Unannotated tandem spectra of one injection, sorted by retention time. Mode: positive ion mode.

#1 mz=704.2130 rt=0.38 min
peaks = {365.1051: 100, 362.0965: 34, 163.0598: 12, 366.1082: 6, 353.0905: 5, 325.1117: 5, 145.0493: 4, 363.1002: 3, 272.0657: 2, 281.0709: 2}

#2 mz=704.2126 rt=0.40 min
peaks = {365.1050: 100, 362.0959: 32, 163.0596: 11, 366.1086: 7, 325.1122: 6, 353.0910: 5, 145.0490: 4, 272.0637: 3, 363.0997: 3}

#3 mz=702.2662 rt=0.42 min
peaks = {362.0961: 100, 163.0601: 45, 325.1126: 18, 353.0921: 17, 145.0491: 16, 272.0659: 10, 365.1040: 9, 281.0708: 7, 363.0999: 6, 343.1259: 5, 164.0629: 4, 263.0572: 4, 127.0392: 4, 326.1137: 3}

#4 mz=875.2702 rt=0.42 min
peaks = {362.0965: 100, 533.1539: 10, 363.0984: 8, 353.0927: 5, 533.6595: 5, 534.1552: 2}

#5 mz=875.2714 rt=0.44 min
peaks = {362.0963: 100, 533.1531: 11, 363.1000: 10, 353.0933: 4, 533.6591: 4}

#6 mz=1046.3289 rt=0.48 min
peaks = {362.0964: 100, 533.1538: 42, 533.6570: 20, 365.1054: 15, 325.1155: 8, 534.1602: 8, 363.0989: 7, 343.1220: 4, 364.0962: 2, 534.6595: 2, 366.1286: 2, 163.0590: 2}

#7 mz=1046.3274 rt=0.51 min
peaks = {362.0961: 100, 533.1533: 43, 365.1052: 20, 533.6539: 17, 325.1118: 7, 363.1004: 7, 163.0605: 7, 534.1601: 7, 343.1230: 6, 534.6606: 4, 360.1495: 3, 535.1598: 3, 366.1322: 2}

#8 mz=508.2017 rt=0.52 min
peaks = {120.0810: 100, 166.0846: 76, 365.1052: 21, 149.0594: 10, 127.0397: 7, 131.0487: 6, 167.0882: 6, 163.0591: 4, 347.0894: 4, 103.0536: 4, 138.0533: 3, 145.0478: 3, 121.0850: 3, 363.0930: 3}

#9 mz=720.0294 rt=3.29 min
peaks = {183.1475: 100, 576.2626: 46, 211.1417: 41, 694.2971: 31, 157.1056: 27, 591.2645: 27, 693.0582: 27, 576.5956: 27, 102.0574: 27, 588.3527: 26, 575.9285: 25, 175.1183: 25, 588.0068: 23, 84.0448: 23}

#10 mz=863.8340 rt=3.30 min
peaks = {863.8358: 100, 183.1495: 51, 431.2968: 27, 793.4203: 27, 693.7966: 22, 211.1438: 21, 175.1180: 19, 272.1341: 18, 793.7670: 17, 314.1317: 14, 794.0773: 14, 694.2943: 14, 861.4223: 13, 588.3329: 13}

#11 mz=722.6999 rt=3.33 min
peaks = {183.1478: 100, 211.1452: 63, 382.2549: 57, 588.3498: 43, 576.2587: 38, 693.8018: 37, 694.2961: 35, 692.3845: 35, 175.1163: 31, 693.0457: 27, 226.1496: 26, 575.9234: 26, 112.0853: 25, 129.1015: 25}

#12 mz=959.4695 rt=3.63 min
peaks = {286.1762: 100, 183.1497: 26, 287.1798: 19, 211.1434: 17, 189.1221: 8, 385.2428: 7, 212.1455: 4, 858.4034: 4, 858.8969: 4, 858.6505: 3, 86.0962: 3, 888.1733: 3, 184.1550: 3}

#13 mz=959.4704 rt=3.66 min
peaks = {286.1767: 100, 183.1509: 25, 211.1459: 22, 287.1792: 17, 858.3943: 7, 787.8666: 7, 190.1227: 6, 242.1496: 6, 858.9133: 6, 798.8141: 4, 930.4138: 4, 728.6048: 4, 779.1415: 4, 450.2328: 4}

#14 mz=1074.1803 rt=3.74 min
peaks = {286.1761: 100, 211.1440: 24, 385.2381: 13, 183.1508: 12, 287.1804: 11, 189.1265: 7, 978.7873: 6, 775.3282: 6, 940.0880: 5, 212.1446: 5, 946.1142: 5, 940.4277: 5, 785.4799: 4, 939.7607: 4}

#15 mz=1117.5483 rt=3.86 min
peaks = {286.1757: 100, 211.1406: 29, 974.9797: 27, 333.0652: 14, 916.4252: 13, 355.0445: 12, 974.4510: 11, 385.2438: 11, 1117.5474: 10, 850.3713: 10, 287.1804: 9, 686.4145: 9, 974.0321: 9, 925.6268: 7}

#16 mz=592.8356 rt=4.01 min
peaks = {226.1203: 100, 244.1618: 60, 217.1339: 58, 444.2390: 45, 120.0819: 36, 129.1032: 33, 245.1248: 31, 181.0954: 31, 198.1240: 30, 171.1130: 28, 507.2193: 26, 296.1715: 24, 227.1296: 23, 582.3604: 21}

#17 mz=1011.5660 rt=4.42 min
peaks = {226.1176: 100, 268.1649: 88, 410.2389: 74, 367.2365: 68, 883.5062: 65, 169.0957: 63, 198.1245: 53, 205.0984: 46, 780.4507: 44, 453.2469: 44, 770.4173: 42, 566.3273: 38, 829.9783: 37, 884.5038: 35}

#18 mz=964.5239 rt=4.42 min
peaks = {226.1163: 100, 339.2034: 78, 964.5180: 59, 906.9945: 43, 906.4825: 36, 850.4504: 31, 507.2191: 30, 454.2667: 29, 849.9354: 25, 960.4835: 25, 198.1256: 22, 907.4823: 22, 836.5273: 22, 341.1442: 21}

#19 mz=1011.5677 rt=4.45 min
peaks = {226.1174: 100, 268.1643: 57, 566.3300: 55, 770.4125: 44, 453.2436: 40, 169.0979: 35, 410.2394: 32, 830.4888: 30, 169.1388: 30, 240.1728: 29, 883.5101: 29, 975.5604: 28, 549.2980: 28, 340.1616: 26}

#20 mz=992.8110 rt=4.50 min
peaks = {280.1648: 100, 197.1274: 87, 169.1330: 59, 408.2261: 50, 608.3790: 48, 325.1850: 47, 572.8322: 44, 205.1169: 44, 862.4875: 43, 729.4023: 41, 603.3452: 39, 519.2626: 38, 365.2032: 38, 426.2330: 37}

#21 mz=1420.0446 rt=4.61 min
peaks = {310.2115: 100, 1420.0402: 81, 211.1426: 73, 183.1473: 71, 213.1580: 59, 453.2437: 57, 354.1758: 50, 226.1210: 42, 311.2143: 39, 1415.2998: 38, 1415.0488: 37, 552.3176: 36, 185.1644: 34, 423.3013: 31}

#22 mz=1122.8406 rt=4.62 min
peaks = {226.1161: 100, 183.1476: 60, 410.2404: 59, 211.1423: 53, 566.3270: 48, 367.2340: 47, 318.1455: 42, 473.2358: 41, 268.1655: 40, 453.2496: 37, 776.4653: 37, 169.0975: 37, 465.2135: 36, 282.1824: 36}

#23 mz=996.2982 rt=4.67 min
peaks = {226.1175: 100, 268.1665: 59, 211.1436: 56, 410.2385: 45, 473.2366: 45, 183.1461: 44, 217.1328: 43, 245.1274: 40, 367.2339: 39, 453.2466: 39, 169.0974: 36, 340.1598: 36, 566.3277: 32, 318.1445: 30}

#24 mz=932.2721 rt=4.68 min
peaks = {226.1182: 100, 211.1445: 46, 410.2376: 39, 344.1962: 28, 183.1489: 24, 245.1316: 22, 480.3169: 18, 578.2944: 18, 198.1216: 18, 136.0726: 18, 925.0078: 17, 324.2320: 16, 169.1322: 16, 261.1260: 15}

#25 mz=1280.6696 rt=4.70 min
peaks = {1136.1019: 100, 410.2364: 85, 1135.6069: 66, 453.2452: 65, 226.1189: 64, 169.0969: 59, 183.1489: 57, 211.1441: 56, 473.2395: 50, 268.1649: 49, 367.2358: 47, 1136.6039: 43, 340.1649: 41, 465.2138: 40}

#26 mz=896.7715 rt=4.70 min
peaks = {226.1189: 100, 211.1428: 59, 120.0798: 51, 183.1484: 51, 268.1657: 43, 367.2353: 42, 410.2382: 41, 473.2346: 39, 198.1270: 36, 340.1612: 34, 453.2455: 33, 245.1294: 32, 566.3309: 32, 136.0745: 31}

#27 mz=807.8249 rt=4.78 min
peaks = {226.1188: 100, 211.1420: 62, 136.0747: 56, 340.1844: 48, 245.1274: 43, 169.0981: 35, 183.1494: 34, 198.1252: 34, 244.1658: 32, 115.0877: 29, 410.2414: 27, 453.2520: 26, 318.1473: 25, 367.2352: 25}

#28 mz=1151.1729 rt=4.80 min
peaks = {226.1190: 100, 211.1431: 78, 410.2395: 74, 584.3054: 65, 183.1491: 44, 473.2389: 43, 453.2459: 41, 367.2331: 41, 245.1285: 41, 566.3289: 39, 584.8076: 39, 340.1618: 39, 268.1646: 37, 889.5498: 35}

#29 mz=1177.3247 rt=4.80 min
peaks = {226.1190: 100, 1072.0609: 76, 268.1650: 68, 410.2392: 62, 211.1436: 55, 183.1479: 55, 1072.5562: 46, 566.3336: 46, 1071.5548: 43, 437.2159: 41, 318.1471: 39, 973.9987: 38, 169.0954: 37, 480.3181: 36}

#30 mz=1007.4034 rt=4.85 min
peaks = {226.1171: 100, 410.2382: 56, 183.1485: 55, 211.1434: 51, 244.1638: 44, 584.3046: 40, 245.1312: 36, 198.1232: 30, 473.2379: 29, 340.1642: 28, 465.2176: 27, 282.1854: 26, 917.4537: 26, 584.8079: 25}

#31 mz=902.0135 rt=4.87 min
peaks = {226.1178: 100, 183.1468: 90, 217.1344: 40, 136.0755: 30, 687.3832: 26, 323.1716: 24, 578.3260: 21, 211.1441: 21, 244.1612: 19, 436.2547: 19, 460.2165: 19, 227.1024: 19, 245.1246: 19, 200.1380: 19}

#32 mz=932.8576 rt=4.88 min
peaks = {226.1189: 100, 183.1497: 54, 268.1655: 46, 340.1620: 41, 245.1283: 37, 211.1437: 36, 584.3098: 36, 244.1645: 33, 473.2375: 33, 120.0796: 32, 282.1817: 32, 233.1322: 30, 169.0961: 30, 227.1051: 28}

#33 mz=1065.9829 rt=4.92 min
peaks = {226.1182: 100, 211.1449: 49, 245.1255: 38, 584.3036: 32, 183.1507: 27, 410.2361: 27, 340.1583: 25, 115.0856: 25, 367.2321: 25, 788.4260: 24, 677.3965: 24, 436.2545: 20, 318.1471: 20, 233.1247: 19}

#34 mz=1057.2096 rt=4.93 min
peaks = {226.1187: 100, 183.1489: 59, 436.2549: 43, 211.1441: 40, 323.1704: 33, 511.2877: 29, 354.1762: 28, 129.1006: 23, 946.5273: 20, 624.3696: 19, 470.2419: 17, 572.3287: 17, 110.0694: 17, 598.2999: 17}

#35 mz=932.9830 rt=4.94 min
peaks = {226.1183: 100, 204.0855: 45, 211.1427: 45, 245.1324: 37, 183.1488: 37, 136.0741: 30, 198.1236: 27, 169.1323: 27, 507.2285: 24, 217.1322: 22, 566.3186: 21, 186.0780: 20, 624.3639: 17, 453.2386: 17}

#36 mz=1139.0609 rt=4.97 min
peaks = {226.1174: 100, 436.2531: 37, 341.1816: 31, 211.1425: 30, 183.1476: 23, 323.1697: 18, 511.2894: 17, 598.3017: 15, 1059.6165: 15, 905.4825: 14, 198.1234: 13, 227.1193: 13, 268.1655: 12, 342.1822: 12}

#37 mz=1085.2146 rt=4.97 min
peaks = {226.1188: 100, 211.1433: 35, 183.1480: 34, 436.2535: 26, 198.1236: 22, 453.2456: 21, 323.1689: 19, 268.1654: 16, 340.1618: 15, 410.2386: 13, 367.2316: 13, 136.0752: 13, 245.1260: 13, 511.2836: 13}

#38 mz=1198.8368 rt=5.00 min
peaks = {226.1171: 100, 183.1467: 54, 436.2517: 47, 687.3779: 44, 687.8762: 42, 211.1429: 37, 323.1729: 34, 598.2978: 25, 511.2874: 25, 327.1650: 23, 624.3660: 23, 688.3762: 21, 244.1656: 18, 226.1520: 18}

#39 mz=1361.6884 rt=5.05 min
peaks = {226.1184: 100, 183.1475: 52, 211.1434: 41, 436.2570: 38, 268.1643: 33, 511.2841: 31, 624.3709: 30, 323.1692: 30, 1143.6464: 30, 453.2424: 28, 410.2408: 28, 340.1603: 26, 226.1527: 25, 354.1741: 25}

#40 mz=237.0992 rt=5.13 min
peaks = {237.1010: 100, 219.0907: 30, 183.0678: 12, 201.0757: 12, 131.0017: 7, 191.0537: 6, 219.0517: 5, 184.0780: 4, 166.0460: 4, 149.0110: 4, 167.0198: 4, 109.0622: 4, 194.0391: 4, 139.9953: 4}

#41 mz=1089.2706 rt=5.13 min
peaks = {226.1175: 100, 183.1481: 53, 436.2576: 39, 211.1426: 34, 323.1699: 23, 327.1629: 22, 511.2879: 21, 268.1294: 20, 354.1767: 19, 198.1258: 18, 340.1603: 17, 371.2253: 17, 624.3727: 17, 197.1272: 17}

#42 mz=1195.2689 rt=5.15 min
peaks = {226.1171: 100, 268.1290: 68, 211.1434: 55, 286.1397: 50, 183.1479: 50, 381.2126: 48, 399.2222: 48, 436.2541: 47, 598.2994: 35, 624.3727: 35, 1143.6453: 33, 323.1687: 32, 511.2865: 28, 371.2264: 27}

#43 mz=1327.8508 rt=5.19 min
peaks = {226.1173: 100, 436.2535: 84, 183.1478: 64, 399.2207: 59, 381.2102: 59, 211.1430: 50, 286.1379: 45, 268.1298: 44, 511.2895: 42, 624.3695: 35, 323.1734: 32, 1060.6002: 30, 598.3023: 29, 1059.6184: 25}

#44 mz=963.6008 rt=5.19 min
peaks = {226.1186: 100, 211.1437: 80, 183.1498: 47, 453.2433: 42, 268.1653: 37, 217.1321: 35, 198.1221: 28, 245.1248: 27, 367.2334: 26, 115.0851: 26, 318.1452: 26, 323.1725: 22, 436.2583: 22, 566.3329: 21}

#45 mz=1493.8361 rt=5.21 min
peaks = {226.1185: 100, 436.2564: 69, 399.2231: 56, 268.1289: 53, 286.1389: 50, 381.2133: 50, 624.3738: 30, 371.2314: 30, 183.1496: 27, 323.1701: 27, 511.2868: 25, 507.2198: 23, 697.3738: 23, 327.1643: 22}

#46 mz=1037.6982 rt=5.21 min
peaks = {226.1172: 100, 211.1432: 52, 183.1478: 48, 268.1657: 27, 436.2545: 25, 197.1290: 24, 340.1583: 22, 198.1252: 21, 120.0812: 21, 354.1791: 20, 339.2045: 20, 323.1741: 19, 261.1268: 17, 327.1604: 16}

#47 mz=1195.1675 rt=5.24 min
peaks = {226.1174: 100, 286.1389: 52, 399.2212: 52, 381.2132: 46, 268.1285: 46, 211.1448: 40, 436.2521: 39, 323.1720: 35, 183.1496: 33, 511.2859: 30, 1059.6160: 29, 371.2266: 28, 624.3719: 26, 1060.5990: 24}

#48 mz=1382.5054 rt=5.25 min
peaks = {1363.7324: 100, 1364.7211: 57, 367.2321: 46, 410.2380: 44, 211.1432: 44, 566.3280: 41, 226.1176: 37, 736.3654: 34, 1284.6992: 30, 1167.6006: 30, 578.2953: 29, 169.0969: 28, 268.1625: 28, 465.2102: 26}

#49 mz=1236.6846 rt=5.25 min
peaks = {226.1174: 100, 341.1810: 56, 436.2491: 24, 342.1837: 17, 905.4802: 16, 624.3649: 16, 211.1417: 15, 286.1416: 14, 399.2278: 14, 323.1684: 12, 268.1623: 12, 268.1248: 10, 183.1503: 10, 1059.6038: 10}

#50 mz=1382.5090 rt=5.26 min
peaks = {1363.7252: 100, 410.2403: 65, 1364.7303: 50, 268.1642: 49, 183.1482: 46, 736.3625: 42, 226.1171: 37, 367.2318: 34, 465.2131: 31, 473.2353: 30, 578.2950: 29, 1284.6958: 28, 211.1422: 28, 566.3265: 27}

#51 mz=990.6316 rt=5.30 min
peaks = {226.1182: 100, 211.1441: 45, 183.1478: 43, 198.1241: 30, 354.1777: 27, 436.2548: 26, 323.1717: 25, 226.1556: 23, 511.2902: 21, 453.2424: 18, 115.0868: 14, 110.0716: 13, 197.1301: 13, 697.3616: 13}

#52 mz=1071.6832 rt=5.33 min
peaks = {226.1190: 100, 183.1477: 49, 211.1431: 38, 354.1740: 32, 436.2540: 30, 624.3708: 28, 198.1249: 27, 453.2422: 26, 862.4792: 24, 197.1284: 24, 511.2850: 22, 470.2387: 21, 217.1338: 21, 226.1590: 20}

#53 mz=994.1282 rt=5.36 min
peaks = {226.1172: 100, 183.1484: 45, 211.1437: 37, 624.3706: 26, 323.1736: 25, 217.1342: 23, 169.1341: 21, 115.0876: 20, 697.3748: 20, 227.1196: 17, 286.1390: 16, 226.1551: 16, 169.0960: 14, 475.7814: 13}

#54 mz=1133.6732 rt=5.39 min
peaks = {226.1174: 100, 183.1503: 58, 436.2560: 43, 323.1712: 41, 410.2358: 40, 211.1451: 33, 367.2316: 32, 511.2873: 29, 460.2158: 29, 624.3679: 29, 136.0729: 27, 268.1654: 25, 169.1324: 25, 282.1819: 24}

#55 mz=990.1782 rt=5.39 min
peaks = {226.1165: 100, 183.1485: 87, 211.1427: 61, 323.1696: 53, 640.3756: 30, 436.2582: 26, 624.3716: 25, 198.1219: 24, 640.8873: 22, 354.1788: 22, 507.2260: 19, 661.3755: 19, 511.2866: 19, 426.2311: 19}

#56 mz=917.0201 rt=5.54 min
peaks = {226.1175: 100, 211.1437: 56, 183.1487: 52, 198.1228: 33, 354.1798: 27, 624.3603: 26, 598.3002: 25, 697.3817: 21, 110.0697: 21, 640.3641: 19, 245.1285: 19, 323.1698: 19, 660.8715: 17, 205.1168: 17}

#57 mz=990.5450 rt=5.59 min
peaks = {226.1180: 100, 211.1433: 73, 183.1478: 44, 354.1786: 31, 436.2535: 26, 697.3806: 25, 257.1288: 25, 507.2197: 25, 640.3831: 23, 325.1879: 22, 110.0740: 20, 323.1695: 20, 598.3026: 18, 129.1004: 17}

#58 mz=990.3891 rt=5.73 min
peaks = {226.1183: 100, 211.1417: 70, 327.1663: 25, 624.3702: 24, 183.1476: 23, 436.2589: 22, 631.8829: 21, 227.1182: 19, 511.2887: 19, 198.1227: 19, 947.5393: 17, 862.4730: 17, 110.0731: 16, 890.5132: 15}

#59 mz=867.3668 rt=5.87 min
peaks = {453.1645: 100, 454.1787: 21, 455.1599: 15, 226.1191: 12, 420.3308: 9, 608.4126: 8, 578.2924: 8, 427.3138: 8, 198.1200: 7, 442.1145: 7, 135.0020: 7, 511.0264: 7, 184.1038: 7, 486.8560: 7}

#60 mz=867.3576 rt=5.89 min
peaks = {453.1673: 100, 454.1738: 36, 129.1035: 16, 226.1155: 13, 217.1364: 12, 578.2972: 11, 717.9078: 11, 211.1461: 11, 771.9052: 10, 455.1650: 9, 610.4673: 9, 151.0108: 8, 667.8249: 8, 184.1589: 8}

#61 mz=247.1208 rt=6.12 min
peaks = {247.1187: 100, 229.1143: 43, 211.1045: 31, 230.1180: 22, 228.0660: 21, 171.0145: 21, 137.0014: 17, 245.1511: 14, 230.0672: 14}

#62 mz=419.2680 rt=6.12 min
peaks = {265.1318: 100, 247.1221: 69, 283.1434: 18, 229.1136: 18, 211.0991: 17, 266.1326: 9, 248.1241: 6, 212.1001: 5, 419.2644: 4, 284.1473: 4, 230.1122: 3, 151.0114: 3, 211.0250: 2, 193.0124: 2}

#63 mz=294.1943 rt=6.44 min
peaks = {275.1523: 100, 257.1458: 61, 149.0126: 59, 131.0014: 44, 167.0231: 34, 239.1357: 30, 223.0467: 25, 276.1537: 17, 258.1430: 10, 185.0330: 9, 186.9964: 8, 257.2120: 8, 121.0348: 7, 84.0559: 7}

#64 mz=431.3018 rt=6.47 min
peaks = {331.1792: 100, 349.1892: 97, 223.0490: 94, 167.0213: 94, 275.1510: 77, 203.1116: 69, 293.1633: 64, 257.1409: 59, 131.0011: 51, 149.0110: 48, 294.1954: 38, 239.1286: 25, 332.1794: 21, 257.2131: 20}

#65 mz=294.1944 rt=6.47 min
peaks = {275.1523: 100, 167.0205: 50, 149.0122: 29, 131.0022: 24, 257.1428: 23, 276.1589: 17, 239.1311: 16, 223.0465: 14, 112.9855: 8, 119.0199: 7, 105.0324: 7, 254.2844: 7, 95.0906: 6, 155.0282: 6}

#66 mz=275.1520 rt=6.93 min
peaks = {275.1537: 100, 239.1318: 40, 257.1390: 20, 258.1507: 4, 104.9986: 4, 123.1071: 3, 98.9781: 3, 128.9937: 3, 157.0583: 3, 95.0163: 3, 220.8094: 2, 159.0365: 2, 257.2935: 2, 218.1477: 2}

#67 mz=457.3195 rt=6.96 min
peaks = {275.1530: 100, 293.1633: 43, 257.1424: 20, 239.1320: 13, 276.1572: 12, 277.1871: 7, 311.1724: 7, 294.1638: 6, 258.1468: 3}

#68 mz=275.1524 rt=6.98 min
peaks = {275.1529: 100, 239.1312: 26, 257.1432: 26, 208.0985: 4, 151.0285: 4, 258.1498: 4, 95.0833: 3, 128.9870: 3, 147.0005: 3, 217.0740: 3, 251.1282: 3, 128.0483: 3, 256.2552: 2, 211.0620: 2}

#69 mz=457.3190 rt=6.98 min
peaks = {275.1524: 100, 293.1627: 50, 257.1427: 27, 276.1573: 18, 239.1326: 11, 294.1699: 6, 277.1879: 5, 311.1806: 4, 258.1417: 2, 437.1913: 2}

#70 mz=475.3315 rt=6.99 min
peaks = {275.1529: 100, 293.1631: 51, 257.1423: 32, 239.1318: 14, 311.1766: 12, 276.1579: 9, 294.1628: 6, 277.1765: 6, 275.2479: 5, 290.0198: 4, 291.1433: 4, 318.9923: 4, 295.1013: 4, 148.9899: 4}

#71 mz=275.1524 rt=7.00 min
peaks = {275.1540: 100, 257.1415: 33, 239.1327: 20, 240.1329: 5, 258.1461: 5, 146.9972: 5, 97.9691: 4, 151.0092: 3, 84.9594: 3, 131.0477: 3, 110.9757: 3, 203.9353: 3, 129.0197: 3, 188.0887: 3}

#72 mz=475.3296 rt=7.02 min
peaks = {275.1525: 100, 293.1653: 57, 257.1421: 32, 294.1627: 20, 276.1549: 19, 258.1435: 10, 319.0060: 9, 261.0225: 9, 239.1315: 8, 149.0109: 8, 259.0698: 8, 381.2804: 7, 216.9403: 6, 255.8540: 6}

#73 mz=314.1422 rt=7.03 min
peaks = {275.1533: 100, 239.1302: 43, 293.1620: 42, 257.1444: 22, 276.1564: 12, 253.0878: 11, 255.1108: 8, 204.8942: 8, 271.0958: 8, 136.0530: 8, 312.3288: 7, 311.1638: 7, 180.9818: 7, 261.2272: 6}

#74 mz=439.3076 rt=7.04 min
peaks = {275.1545: 100, 293.1613: 56, 239.1296: 25, 257.1463: 18, 294.1631: 12, 275.2148: 12, 295.1768: 9, 276.1636: 9, 437.2271: 9, 140.0058: 8, 207.0794: 7, 269.0350: 7, 186.1506: 7, 208.0326: 7}

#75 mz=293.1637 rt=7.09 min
peaks = {275.1511: 100, 293.1667: 28, 257.1391: 28, 239.1312: 17, 276.1548: 11, 258.1470: 10, 277.1471: 8, 165.0047: 7, 165.9794: 7, 223.1470: 7, 210.9108: 7, 121.1033: 6, 212.9505: 6, 227.9057: 6}

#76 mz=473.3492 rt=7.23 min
peaks = {303.1841: 100, 223.0483: 86, 359.2118: 51, 322.2268: 44, 377.2212: 35, 285.1735: 29, 167.0225: 26, 217.1273: 26, 131.0000: 25, 267.1634: 25, 149.0125: 21, 321.1969: 16, 322.7232: 15, 304.1863: 14}

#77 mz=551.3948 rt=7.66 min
peaks = {337.2046: 100, 374.2600: 50, 319.1974: 32, 197.1193: 27, 149.0114: 22, 374.7580: 22, 338.2079: 18, 167.0235: 17, 131.0010: 16, 355.2156: 15, 263.2369: 12, 223.0460: 10, 243.1381: 10, 375.2621: 10}

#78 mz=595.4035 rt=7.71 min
peaks = {335.1894: 100, 317.1776: 97, 336.1928: 27, 318.1809: 18, 337.1978: 6, 353.1986: 5, 301.2014: 3, 317.2342: 2, 319.2082: 2, 333.1728: 2}

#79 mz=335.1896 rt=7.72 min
peaks = {335.1903: 100, 317.1801: 81, 333.1536: 28, 189.0042: 23, 176.9883: 17, 203.0401: 15, 226.0414: 14, 318.1801: 14, 154.9678: 13, 174.9882: 13, 281.1025: 12, 163.0034: 12, 116.9858: 12, 181.0190: 11}

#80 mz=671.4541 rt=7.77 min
peaks = {335.1898: 100, 337.2029: 69, 317.1757: 68, 336.1897: 22, 319.1943: 17, 318.1847: 14, 338.2080: 13, 355.2169: 10, 393.2317: 10, 358.2101: 8, 189.0877: 5, 200.9417: 5, 140.0668: 5, 315.0448: 4}

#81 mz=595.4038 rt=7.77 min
peaks = {335.1886: 100, 317.1776: 68, 336.1924: 20, 318.1845: 15, 319.1811: 4, 337.1989: 4, 165.0043: 3, 200.1097: 3, 246.9521: 3, 363.6999: 2, 301.2006: 2, 321.1385: 2, 409.1847: 2, 323.3002: 2}

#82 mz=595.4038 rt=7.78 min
peaks = {335.1870: 100, 317.1788: 83, 336.1951: 22, 318.1851: 14, 184.0737: 3, 379.0813: 3, 337.1944: 3, 377.2603: 2, 334.1421: 2, 104.9974: 2, 257.1054: 2, 269.1501: 2}

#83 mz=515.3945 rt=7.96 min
peaks = {331.2142: 100, 231.1422: 92, 350.2538: 47, 223.0486: 40, 387.2387: 38, 350.7584: 36, 167.0206: 33, 295.1984: 32, 313.2036: 31, 332.2209: 23, 112.0263: 18, 149.0110: 16, 405.2511: 16, 406.2489: 16}

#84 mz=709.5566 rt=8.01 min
peaks = {379.2805: 100, 353.2653: 100, 380.2854: 19, 184.0732: 13, 354.2679: 13, 355.2709: 6, 381.2854: 5, 362.2032: 2, 377.2694: 2}

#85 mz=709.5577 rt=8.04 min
peaks = {379.2816: 100, 353.2655: 98, 184.0728: 23, 354.2690: 21, 380.2850: 18, 343.1964: 6, 344.1983: 6, 361.2107: 4, 377.2586: 4, 352.2299: 3, 245.0342: 3, 185.0799: 3, 345.1931: 3, 356.2806: 3}

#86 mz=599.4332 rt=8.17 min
peaks = {337.2043: 100, 338.2081: 26, 319.1919: 19, 355.2177: 18, 320.1977: 8, 356.2222: 4, 339.2331: 4, 339.2036: 2}

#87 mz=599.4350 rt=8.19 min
peaks = {337.2043: 100, 319.1944: 29, 338.2060: 24, 355.2179: 16, 320.1955: 8, 321.2256: 3, 339.2120: 2, 356.2179: 2, 341.1943: 2}

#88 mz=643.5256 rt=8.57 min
peaks = {643.5297: 100, 184.0744: 20, 641.4326: 20, 339.2839: 18, 264.2728: 8, 340.3242: 7, 361.2865: 6, 421.2445: 6, 351.8789: 6, 213.1133: 5, 279.0261: 5, 391.3207: 5, 641.9203: 5, 137.0071: 5}

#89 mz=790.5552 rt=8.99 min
peaks = {184.0725: 100, 603.5319: 46, 604.5353: 27, 605.5504: 14, 606.5534: 9, 788.5206: 8, 651.5305: 6, 185.0755: 5, 788.6057: 5, 184.1166: 4, 341.2990: 4, 339.2856: 4, 95.0848: 3, 653.5598: 3}

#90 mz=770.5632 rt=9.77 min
peaks = {629.5486: 100, 630.5526: 41, 627.5330: 38, 628.5354: 17, 604.5502: 15, 631.5540: 10, 341.3001: 8, 108.0878: 8, 111.1185: 8, 149.1303: 8, 135.1140: 7, 631.4940: 7, 184.0715: 7, 95.0837: 7}

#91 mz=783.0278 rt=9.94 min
peaks = {184.0744: 100, 233.1796: 19, 475.2843: 18, 175.1349: 11, 157.1174: 8, 649.4098: 8, 297.0820: 8, 359.2042: 7, 765.4953: 7, 650.4366: 7, 417.2481: 7, 781.1711: 7, 365.0988: 6, 224.0753: 6}

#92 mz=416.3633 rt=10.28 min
peaks = {151.0751: 100, 416.3616: 26, 191.1051: 24, 150.0690: 23, 164.0830: 12, 152.0809: 12, 192.1098: 10, 135.0787: 9, 205.1154: 8, 177.0884: 8, 191.1395: 7, 107.0497: 7, 159.0779: 7, 154.0943: 7}

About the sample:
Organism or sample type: Homo sapiens
Acquired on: maXis
Extract: methanol-water (4:1)
Clinical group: healthy
Method: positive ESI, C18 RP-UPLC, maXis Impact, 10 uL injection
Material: breast milk
